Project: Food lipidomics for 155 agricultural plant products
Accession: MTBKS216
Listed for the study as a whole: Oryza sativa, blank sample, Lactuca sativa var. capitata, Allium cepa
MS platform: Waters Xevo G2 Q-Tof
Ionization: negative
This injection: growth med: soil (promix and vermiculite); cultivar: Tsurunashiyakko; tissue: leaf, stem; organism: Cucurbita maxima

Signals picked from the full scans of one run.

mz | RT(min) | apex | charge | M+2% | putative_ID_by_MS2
833.610 | 4.96 | 1.9e3 | - | - |
531.441 | 4.97 | 1.2e3 | - | - |
691.436 | 4.97 | 8.8e2 | - | - |
768.563 | 4.98 | 1.3e3 | - | - |
974.706 | 4.98 | 1.5e3 | - | - |
998.517 | 4.98 | 1.4e3 | - | - |
936.510 | 4.98 | 1.2e3 | - | - |
109.040 | 4.98 | 1.1e3 | - | - |
531.448 | 4.99 | 1.3e3 | - | - |
853.600 | 4.99 | 9.0e2 | - | - |
997.519 | 5.00 | 1.7e3 | - | - |
461.400 | 5.00 | 1.1e3 | - | - |
830.589 | 5.01 | 1.3e3 | - | - |
828.659 | 5.01 | 1.6e3 | 1 | - |
782.576 | 5.02 | 1.5e3 | 1 | - |
874.663 | 5.03 | 4.5e3 | 1 | 14 |
892.656 | 5.03 | 8.8e2 | 1 | - |
1043.690 | 5.03 | 2.2e3 | 1 | 22 |
926.635 | 5.03 | 1.0e3 | - | - |
997.531 | 5.03 | 9.3e2 | - | - |
891.649 | 5.04 | 2.1e3 | - | - |
1021.480 | 5.04 | 8.1e2 | - | - |
864.635 | 5.04 | 3.7e3 | 1 | 39 |
876.663 | 5.04 | 9.4e2 | - | - |
770.570 | 5.06 | 3.0e3 | 1 | 18 |
953.529 | 5.06 | 2.6e3 | - | - |
109.042 | 5.06 | 9.1e2 | - | - |
954.534 | 5.07 | 1.9e3 | 1 | - |
971.529 | 5.08 | 2.0e3 | 1 | - |
669.450 | 5.08 | 1.4e3 | - | - |
197.811 | 5.09 | 1.2e3 | - | - |
970.525 | 5.09 | 3.1e3 | - | - |
842.589 | 5.09 | 8.7e2 | 1 | - |
832.605 | 5.09 | 8.2e2 | - | - |
969.525 | 5.11 | 3.5e3 | - | - |
533.460 | 5.11 | 2.3e3 | 1 | - |
100.934 | 5.11 | 8.9e2 | - | - |
626.554 | 5.12 | 1.1e3 | 1 | - |
841.587 | 5.13 | 1.4e3 | - | - |
971.523 | 5.13 | 1.4e3 | - | - |
609.560 | 5.13 | 3.5e3 | 1 | - |
884.547 | 5.13 | 1.0e3 | - | - |
219.846 | 5.15 | 9.8e2 | - | - |
688.575 | 5.15 | 9.5e2 | - | - |
698.595 | 5.15 | 2.4e3 | - | - |
977.551 | 5.15 | 2.0e3 | - | - |
180.840 | 5.15 | 1.2e3 | - | - |
395.392 | 5.17 | 2.5e3 | - | - |
1051.512 | 5.17 | 2.5e3 | 1 | - |
975.567 | 5.17 | 1.5e3 | - | - |
197.808 | 5.17 | 1.1e3 | - | - |
1071.371 | 5.17 | 1.0e3 | 1 | - |
199.807 | 5.17 | 9.4e2 | - | - |
927.507 | 5.18 | 3.6e3 | 1 | 70 |
1287.923 | 5.18 | 3.3e3 | 1 | 72 |
955.530 | 5.18 | 3.3e3 | 1 | - |
195.814 | 5.18 | 1.2e3 | - | - |
989.497 | 5.21 | 3.5e3 | 1 | 33 |
938.776 | 5.21 | 3.3e3 | - | - |
940.689 | 5.21 | 1.4e3 | - | - |
988.565 | 5.21 | 1.2e3 | - | - |
1083.399 | 5.21 | 9.1e2 | 1 | - |
937.532 | 5.23 | 5.6e5 | 1 | 41 |
951.546 | 5.23 | 1.5e4 | 1 | 44 |
1079.410 | 5.23 | 1.6e3 | - | - |
956.516 | 5.25 | 2.0e3 | - | - |
1081.402 | 5.25 | 1.1e3 | - | - |
796.586 | 5.27 | 5.2e3 | 1 | - |
797.585 | 5.27 | 2.7e3 | - | - |
987.557 | 5.27 | 1.6e3 | - | - |
1053.511 | 5.27 | 1.6e3 | - | - |
1022.537 | 5.27 | 1.5e3 | 1 | - |
1003.549 | 5.27 | 9.2e2 | - | - |
888.677 | 5.29 | 1.1e4 | 1 | 19 |
842.667 | 5.29 | 4.2e3 | 1 | 21 |
976.552 | 5.29 | 2.5e3 | - | - |
975.554 | 5.29 | 2.0e3 | - | - |
176.844 | 5.29 | 1.9e3 | - | - |
978.547 | 5.29 | 1.0e3 | - | - |
878.648 | 5.31 | 3.8e3 | - | - |
905.668 | 5.31 | 1.9e3 | 1 | - |
1002.655 | 5.31 | 1.0e3 | 1 | - |
669.442 | 5.33 | 8.6e2 | - | - |
879.638 | 5.34 | 4.3e3 | 1 | - |
997.562 | 5.35 | 1.9e3 | 1 | 49 |
841.573 | 5.36 | 8.6e2 | - | - |
869.611 | 5.37 | 1.6e3 | - | - |
467.450 | 5.38 | 1.1e3 | - | - |
873.683 | 5.38 | 1.7e3 | 1 | - |
924.640 | 5.38 | 1.1e3 | 1 | - |
109.041 | 5.38 | 1.0e3 | - | - |
700.602 | 5.39 | 1.6e3 | 1 | - |
889.670 | 5.39 | 1.3e3 | - | - |
864.647 | 5.39 | 8.4e2 | 1 | - |
699.585 | 5.40 | 2.0e3 | 1 | 17 |
671.464 | 5.40 | 8.2e2 | - | - |
682.599 | 5.40 | 6.1e3 | 1 | 11 |
862.651 | 5.40 | 2.5e3 | - | - |
984.655 | 5.40 | 8.5e2 | - | - |
870.668 | 5.42 | 7.8e3 | 1 | - |
683.600 | 5.42 | 2.8e3 | 1 | - |
824.670 | 5.42 | 1.8e3 | 1 | 31 |
863.638 | 5.42 | 1.4e3 | - | - |
860.639 | 5.43 | 4.4e3 | 1 | - |
699.593 | 5.43 | 2.7e3 | - | - |
672.575 | 5.43 | 2.3e3 | 1 | 27 |
922.630 | 5.43 | 2.3e3 | 1 | - |
824.662 | 5.43 | 2.3e3 | 1 | 24 |
887.659 | 5.43 | 2.1e3 | 1 | - |
702.580 | 5.43 | 1.8e3 | - | - |
712.612 | 5.43 | 1.5e3 | 1 | - |
636.593 | 5.43 | 1.1e3 | - | - |
840.580 | 5.43 | 9.8e2 | - | - |
765.616 | 5.44 | 1.9e3 | - | - |
974.711 | 5.44 | 1.3e3 | - | - |
666.612 | 5.44 | 1.0e3 | - | - |
882.629 | 5.46 | 9.7e2 | - | - |
868.610 | 5.46 | 3.0e3 | - | - |
795.589 | 5.46 | 1.4e3 | - | - |
559.474 | 5.47 | 6.8e3 | 1 | 10 |
1072.713 | 5.47 | 1.2e3 | - | - |
810.602 | 5.49 | 3.8e3 | 1 | 22 |
892.664 | 5.49 | 1.4e3 | 1 | - |
669.452 | 5.49 | 9.7e2 | - | - |
919.683 | 5.49 | 8.7e2 | 1 | - |
879.638 | 5.50 | 3.8e3 | 1 | - |
1071.713 | 5.50 | 2.7e3 | 1 | - |
902.698 | 5.50 | 2.2e3 | 1 | - |
894.676 | 5.50 | 9.9e2 | - | - |
995.572 | 5.50 | 9.3e2 | - | - |
799.602 | 5.52 | 2.3e3 | 1 | - |
977.554 | 5.52 | 1.9e3 | 1 | - |
975.560 | 5.52 | 1.8e3 | - | - |
951.541 | 5.52 | 1.8e3 | - | - |
937.534 | 5.53 | 6.5e4 | 1 | 45 |
798.602 | 5.53 | 6.3e3 | 1 | 12 | C45H86NO8P [M-H]-
1051.507 | 5.53 | 2.3e3 | 1 | 33 |
1003.560 | 5.53 | 1.2e3 | - | - |
930.512 | 5.53 | 9.2e2 | - | - |
195.813 | 5.53 | 8.4e2 | - | - |
954.526 | 5.55 | 3.9e3 | 1 | 37 |
531.441 | 5.55 | 2.3e3 | - | - |
927.509 | 5.55 | 2.1e3 | 1 | - |
989.504 | 5.56 | 1.4e3 | - | - |
1005.529 | 5.56 | 1.1e3 | - | - |
197.807 | 5.56 | 8.4e2 | - | - |
674.587 | 5.60 | 9.5e2 | - | - |
701.605 | 5.61 | 1.1e3 | - | - |
561.490 | 5.62 | 8.1e3 | 1 | - |
871.615 | 5.62 | 1.7e3 | 1 | - |
881.653 | 5.64 | 1.2e4 | 1 | 18 |
1025.728 | 5.64 | 4.0e3 | 1 | 33 |
726.626 | 5.66 | 2.0e4 | 1 | 10 | C43H84NO7-
680.621 | 5.66 | 9.8e3 | 1 | - | C42H83NO5 [M-H]-
716.598 | 5.66 | 8.2e3 | 1 | 53 | C42H83NO5 [M+Cl]-
743.617 | 5.66 | 6.9e3 | 1 | 10 |
840.602 | 5.66 | 2.9e3 | 1 | - |
778.587 | 5.66 | 2.3e3 | 1 | - |
764.660 | 5.66 | 1.8e3 | - | - |
180.841 | 5.66 | 1.2e3 | - | - |
767.642 | 5.66 | 8.3e2 | - | - |
824.618 | 5.73 | 1.7e4 | 1 | 16 | PE 42:3, C47H88NO8P [M-H]-
916.711 | 5.74 | 6.3e3 | 1 | 22 | C51H98NO12-
423.421 | 5.74 | 6.1e3 | 1 | - |
906.679 | 5.74 | 4.4e3 | 1 | 62 |
870.704 | 5.74 | 2.6e3 | - | - |
933.702 | 5.74 | 2.5e3 | 1 | 18 |
968.684 | 5.76 | 1.5e3 | 1 | - |
812.617 | 5.78 | 2.2e3 | 1 | - |
495.478 | 5.80 | 6.3e3 | 1 | 7 |
881.647 | 5.80 | 2.4e3 | 1 | - |
1074.737 | 5.80 | 8.7e2 | - | - |
671.463 | 5.80 | 8.6e2 | - | - |
882.639 | 5.81 | 1.7e3 | - | - |
1079.740 | 5.83 | 1.5e3 | 1 | - |
719.616 | 5.83 | 8.2e2 | - | - |
745.632 | 5.84 | 1.6e3 | - | - |
857.651 | 5.85 | 4.2e3 | 1 | 26 |
698.632 | 5.86 | 1.3e3 | - | - |
729.644 | 5.86 | 1.3e3 | 1 | - |
700.612 | 5.86 | 1.2e3 | - | - |
669.456 | 5.86 | 1.1e3 | - | - |
890.688 | 5.87 | 1.6e3 | - | - |
718.615 | 5.87 | 1.4e3 | - | - |
575.509 | 5.87 | 1.2e3 | 1 | - |
800.621 | 5.87 | 8.5e2 | - | - |
900.714 | 5.87 | 2.3e3 | 1 | 16 |
144.879 | 5.87 | 8.6e2 | - | - |
669.449 | 5.87 | 1.4e3 | - | - |
100.934 | 5.88 | 8.3e2 | - | - |
888.671 | 5.89 | 1.5e3 | 1 | - |
780.606 | 5.90 | 1.7e3 | 1 | - |
749.640 | 5.90 | 9.0e2 | - | - |
694.640 | 5.90 | 8.3e2 | 1 | - |
710.630 | 5.91 | 2.4e4 | 1 | 16 | C43H84NO6-
700.603 | 5.91 | 5.8e3 | 1 | 57 |
727.621 | 5.91 | 5.2e3 | 1 | 20 |
664.625 | 5.91 | 3.1e3 | 1 | - |
748.658 | 5.91 | 1.5e3 | - | - |
741.636 | 5.91 | 8.8e2 | - | - |
898.695 | 5.92 | 2.6e3 | 1 | - |
1027.743 | 5.92 | 2.3e3 | - | - |
740.642 | 5.92 | 2.2e3 | 1 | - |
762.589 | 5.92 | 1.7e3 | 1 | - |
730.619 | 5.92 | 1.6e3 | 1 | 35 |
749.656 | 5.92 | 1.3e3 | - | - |
757.635 | 5.92 | 1.0e3 | 1 | - |
1029.734 | 5.92 | 8.3e2 | - | - |
899.692 | 5.93 | 1.1e3 | - | - |
883.669 | 5.94 | 4.6e3 | 1 | 19 |
1028.754 | 5.95 | 1.8e3 | 1 | - |
909.671 | 5.96 | 8.4e2 | 1 | - |
1099.757 | 5.98 | 1.6e3 | 1 | 29 |
1100.775 | 5.98 | 1.2e3 | 1 | - |
838.642 | 5.99 | 3.7e3 | 1 | 29 |
587.510 | 5.99 | 2.3e3 | 1 | - |
826.641 | 6.01 | 1.1e4 | 1 | 16 | PE 42:2, C47H90NO8P [M-H]-
857.660 | 6.01 | 3.1e3 | 1 | - |
764.618 | 6.03 | 2.8e3 | 1 | 21 |
896.647 | 6.05 | 1.3e3 | - | - |
559.479 | 6.06 | 3.5e3 | 1 | - |
872.580 | 6.06 | 9.3e2 | - | - |
869.566 | 6.09 | 1.2e4 | 1 | 19 |
702.619 | 6.09 | 1.6e3 | - | - |
712.651 | 6.10 | 4.5e3 | 1 | - |
869.571 | 6.10 | 1.1e4 | 1 | 22 |
729.648 | 6.11 | 1.5e3 | 1 | 9 |
589.526 | 6.14 | 2.9e3 | - | - |
765.620 | 6.14 | 1.2e3 | - | - |
1439.916 | 6.14 | 8.7e2 | - | - |
197.807 | 6.14 | 8.2e2 | - | - |
1003.755 | 6.14 | 8.2e3 | 1 | 26 |
868.617 | 6.14 | 8.9e2 | - | - |
724.647 | 6.16 | 2.0e3 | 1 | - |
859.675 | 6.17 | 8.2e3 | 1 | 20 |
754.664 | 6.17 | 4.3e3 | 1 | 19 |
771.651 | 6.17 | 2.6e3 | - | - |
849.647 | 6.17 | 1.3e3 | 1 | 36 |
806.632 | 6.17 | 9.6e2 | - | - |
744.633 | 6.18 | 3.5e3 | 1 | 41 |
708.658 | 6.18 | 2.0e3 | 1 | - |
761.596 | 6.18 | 8.1e2 | - | - |
868.618 | 6.21 | 9.2e2 | - | - |
950.621 | 6.23 | 8.3e2 | - | - |
852.653 | 6.24 | 9.8e3 | 1 | 19 | PE 44:3, C49H92NO8P [M-H]-
1101.776 | 6.24 | 1.1e3 | 1 | - |
896.640 | 6.25 | 1.1e3 | - | - |
885.679 | 6.25 | 8.6e2 | - | - |
869.567 | 6.29 | 2.0e3 | 1 | - |
1058.768 | 6.30 | 9.1e2 | - | - |
451.454 | 6.31 | 6.2e3 | 1 | - |
840.655 | 6.31 | 2.0e3 | - | - |
885.690 | 6.32 | 1.0e3 | - | - |
1057.763 | 6.32 | 1.5e3 | - | - |
670.460 | 6.32 | 8.1e2 | - | - |
828.654 | 6.33 | 1.3e3 | - | - |
100.933 | 6.33 | 1.3e3 | - | - |
886.693 | 6.33 | 8.8e2 | 1 | - |
523.512 | 6.34 | 5.3e3 | 1 | - |
669.455 | 6.34 | 1.6e3 | - | - |
885.675 | 6.34 | 8.4e2 | - | - |
671.470 | 6.35 | 9.3e2 | - | - |
1441.936 | 6.36 | 1.2e3 | - | - |
1441.911 | 6.37 | 1.5e3 | - | - |
1005.764 | 6.39 | 2.0e3 | 1 | 27 |
1442.929 | 6.39 | 1.4e3 | - | - |
197.808 | 6.39 | 9.0e2 | - | - |
738.664 | 6.40 | 6.7e3 | - | - | C45H88NO6-
756.661 | 6.40 | 1.6e3 | 1 | - |
739.667 | 6.42 | 4.2e3 | 1 | - |
728.636 | 6.42 | 3.0e3 | 1 | 41 |
755.655 | 6.42 | 2.9e3 | - | - |
853.649 | 6.42 | 8.6e2 | 1 | - |
1441.919 | 6.45 | 1.3e3 | - | - |
866.669 | 6.47 | 9.2e2 | 1 | - |
885.681 | 6.49 | 1.0e3 | 1 | 22 |
854.669 | 6.51 | 6.5e3 | 1 | - | C49H94NO8P [M-H]-
197.809 | 6.51 | 9.0e2 | - | - |
671.470 | 6.52 | 1.0e3 | - | - |
180.840 | 6.53 | 1.3e3 | - | - |
1441.933 | 6.53 | 1.3e3 | - | - |
1031.782 | 6.54 | 2.0e3 | - | - |
1032.783 | 6.56 | 1.3e3 | - | - |
587.506 | 6.56 | 1.2e3 | 1 | - |
671.455 | 6.58 | 9.8e2 | - | - |
741.683 | 6.59 | 1.0e3 | - | - |
691.436 | 6.60 | 1.0e3 | - | - |
671.467 | 6.60 | 9.3e2 | - | - |
693.449 | 6.60 | 8.2e2 | - | - |
740.684 | 6.60 | 1.6e3 | - | - |
730.648 | 6.60 | 1.1e3 | 1 | - |
937.538 | 6.61 | 8.6e2 | - | - |
877.679 | 6.61 | 8.2e2 | - | - |
197.809 | 6.62 | 8.5e2 | - | - |
887.702 | 6.63 | 2.8e3 | 1 | 20 |
671.476 | 6.64 | 8.7e2 | - | - |
695.474 | 6.66 | 8.3e2 | - | - |
1443.937 | 6.67 | 1.2e3 | 1 | - |
887.710 | 6.67 | 1.2e3 | - | - |
939.730 | 6.69 | 9.1e2 | - | - |
176.844 | 6.70 | 1.7e3 | - | - |
671.466 | 6.71 | 1.3e3 | - | - |
880.686 | 6.72 | 1.9e3 | 1 | 29 |
109.039 | 6.75 | 9.6e2 | - | - |
937.543 | 6.76 | 1.2e3 | - | - |
197.810 | 6.81 | 9.4e2 | - | - |
671.474 | 6.82 | 1.1e3 | - | - |
479.484 | 6.84 | 3.7e3 | 1 | 7 |
856.683 | 6.84 | 8.1e2 | - | - |
124.050 | 6.86 | 8.5e2 | - | - |
864.623 | 6.87 | 9.0e2 | - | - |
195.811 | 6.88 | 9.0e2 | - | - |
862.614 | 6.89 | 4.0e3 | 1 | - |
693.449 | 6.89 | 1.1e3 | - | - |
1445.944 | 6.90 | 8.2e2 | - | - |
691.436 | 6.91 | 8.8e2 | - | - |
671.455 | 6.91 | 1.3e3 | - | - |
1445.924 | 6.92 | 8.3e2 | 1 | - |
693.443 | 6.94 | 1.3e3 | - | - |
178.842 | 6.95 | 3.0e3 | - | - |
882.692 | 6.98 | 1.5e3 | - | - |
691.433 | 6.99 | 8.4e2 | - | - |
670.451 | 7.03 | 9.6e2 | - | - |
180.841 | 7.04 | 1.3e3 | - | - |
671.462 | 7.04 | 9.7e2 | - | - |
195.811 | 7.08 | 9.7e2 | - | - |
671.468 | 7.09 | 1.0e3 | - | - |
691.436 | 7.09 | 8.3e2 | - | - |
794.620 | 7.10 | 1.3e3 | - | - |
197.807 | 7.10 | 1.0e3 | - | - |
795.622 | 7.11 | 9.1e2 | - | - |
670.459 | 7.11 | 8.4e2 | - | - |
176.843 | 7.13 | 1.7e3 | - | - |
691.423 | 7.13 | 8.2e2 | - | - |
197.811 | 7.15 | 9.8e2 | - | - |
178.843 | 7.18 | 2.4e3 | - | - |
671.461 | 7.19 | 1.2e3 | - | - |
100.934 | 7.29 | 8.6e2 | - | - |
197.808 | 7.29 | 8.6e2 | - | - |
158.977 | 7.31 | 9.7e2 | - | - |
693.450 | 7.32 | 1.0e3 | - | - |
507.516 | 7.33 | 1.7e3 | - | - |
671.467 | 7.33 | 1.4e3 | - | - |
178.843 | 7.35 | 2.8e3 | - | - |
937.526 | 7.36 | 8.9e2 | - | - |
693.460 | 7.39 | 9.9e2 | - | - |
158.972 | 7.40 | 8.5e2 | - | - |
197.809 | 7.40 | 9.7e2 | - | - |
199.804 | 7.41 | 1.0e3 | - | - |
670.454 | 7.44 | 8.6e2 | - | - |
100.932 | 7.44 | 9.3e2 | - | - |
937.536 | 7.46 | 1.4e3 | 1 | 38 |
693.455 | 7.48 | 8.6e2 | - | - |
671.463 | 7.49 | 1.2e3 | - | - |
109.041 | 7.51 | 1.2e3 | - | - |
943.749 | 7.52 | 9.6e2 | - | - |
197.807 | 7.54 | 9.3e2 | - | - |
671.469 | 7.56 | 1.5e3 | 1 | - |
195.812 | 7.57 | 8.5e2 | - | - |
669.451 | 7.57 | 2.4e3 | 1 | - |
695.471 | 7.57 | 8.4e2 | 1 | - |
693.447 | 7.58 | 1.4e3 | - | - |
691.438 | 7.60 | 1.8e3 | - | - |
937.536 | 7.60 | 1.9e3 | 1 | - |
693.447 | 7.63 | 1.6e3 | - | - |
176.844 | 7.64 | 1.5e3 | - | - |
691.430 | 7.64 | 9.1e2 | - | - |
197.810 | 7.66 | 8.6e2 | - | - |
178.844 | 7.66 | 2.0e3 | - | - |
670.456 | 7.69 | 8.9e2 | - | - |
937.525 | 7.73 | 1.3e3 | 1 | - |
691.438 | 7.73 | 1.0e3 | - | - |
671.465 | 7.75 | 1.0e3 | - | - |
670.453 | 7.76 | 1.1e3 | - | - |
561.564 | 7.77 | 1.1e3 | - | - |
535.547 | 7.82 | 1.1e3 | 1 | - |
747.608 | 7.83 | 1.0e3 | - | - |
748.617 | 7.83 | 1.1e4 | 1 | 15 |
671.467 | 7.94 | 1.1e3 | - | - |
109.040 | 7.94 | 1.0e3 | - | - |
693.448 | 7.97 | 1.1e3 | - | - |
176.845 | 8.00 | 1.5e3 | - | - |
180.840 | 8.04 | 1.2e3 | - | - |
693.446 | 8.06 | 8.7e2 | - | - |
180.841 | 8.12 | 1.2e3 | - | - |
669.447 | 8.13 | 2.2e3 | - | - |
691.443 | 8.13 | 8.7e2 | - | - |
693.450 | 8.15 | 1.2e3 | - | - |
176.843 | 8.15 | 1.6e3 | - | - |
109.040 | 8.21 | 1.0e3 | - | - |
670.453 | 8.22 | 8.8e2 | - | - |
693.455 | 8.22 | 9.2e2 | - | - |
671.466 | 8.24 | 1.1e3 | - | - |
589.596 | 8.24 | 1.4e3 | - | - |
176.843 | 8.26 | 1.6e3 | - | - |
691.438 | 8.32 | 1.2e3 | - | - |
671.461 | 8.32 | 1.2e3 | - | - |
670.459 | 8.32 | 9.2e2 | - | - |
180.840 | 8.33 | 1.4e3 | - | - |
937.535 | 8.37 | 1.3e3 | - | - |
